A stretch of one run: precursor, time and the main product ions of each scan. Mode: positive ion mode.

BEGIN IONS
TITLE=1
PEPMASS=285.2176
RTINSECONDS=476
268.291 47
267.209 100
253.089 35
216.071 34
209.152 35
198.130 35
181.105 35
167.083 33
159.115 48
145.103 40
END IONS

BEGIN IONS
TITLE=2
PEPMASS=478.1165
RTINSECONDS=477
478.123 100
362.284 9
240.137 14
236.132 8
229.147 9
166.084 27
156.082 9
131.090 8
124.036 7
122.093 8
END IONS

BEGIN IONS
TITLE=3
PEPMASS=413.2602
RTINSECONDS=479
413.266 100
411.251 16
396.259 14
395.256 15
367.224 92
345.239 12
343.224 14
326.220 37
285.183 34
165.051 22
END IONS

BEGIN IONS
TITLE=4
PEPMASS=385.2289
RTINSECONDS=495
385.232 100
369.240 11
261.145 20
221.116 22
220.100 14
219.097 13
215.144 10
179.066 24
178.094 14
141.022 10
END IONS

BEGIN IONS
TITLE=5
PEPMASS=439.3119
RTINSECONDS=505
380.264 47
379.263 100
365.263 20
251.177 16
250.109 14
243.170 20
197.137 20
185.131 26
181.100 15
157.073 15
END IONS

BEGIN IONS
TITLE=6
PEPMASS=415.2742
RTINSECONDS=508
413.312 10
413.267 19
413.191 10
398.283 16
397.268 24
328.201 21
327.194 100
315.196 12
286.191 32
245.147 22
END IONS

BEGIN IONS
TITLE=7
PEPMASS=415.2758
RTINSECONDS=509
398.273 10
397.272 33
328.196 18
327.193 100
303.193 14
287.193 24
286.190 98
285.183 16
246.156 12
245.150 52
END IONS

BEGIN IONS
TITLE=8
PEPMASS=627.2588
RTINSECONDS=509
625.269 100
596.241 18
595.241 26
593.244 25
515.329 17
514.317 17
513.314 58
465.160 18
305.166 21
263.122 19
END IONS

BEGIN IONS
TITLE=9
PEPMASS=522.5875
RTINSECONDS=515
522.595 100
518.428 5
507.487 5
503.528 5
489.315 5
457.086 4
263.158 4
239.180 5
205.157 4
190.131 4
END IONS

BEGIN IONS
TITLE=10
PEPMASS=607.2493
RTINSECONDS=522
605.417 32
527.336 34
511.332 25
510.315 27
496.308 28
495.305 100
455.346 29
241.042 29
235.135 27
165.122 32
END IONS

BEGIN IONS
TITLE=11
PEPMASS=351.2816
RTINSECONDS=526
349.184 24
333.282 24
315.307 19
306.722 21
305.253 31
303.263 100
282.310 23
259.212 22
256.122 20
141.124 19
END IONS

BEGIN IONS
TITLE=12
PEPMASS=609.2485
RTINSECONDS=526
607.262 100
577.232 17
576.232 13
527.333 26
510.332 12
509.346 18
509.318 29
495.307 33
177.090 11
159.098 13
END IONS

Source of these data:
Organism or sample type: Cyanobacteria
MS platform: maXis
Preparation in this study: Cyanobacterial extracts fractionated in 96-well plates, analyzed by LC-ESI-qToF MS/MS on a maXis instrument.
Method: LC-ESI-qToF MS/MS, maXis
Project: Cyanobacteria
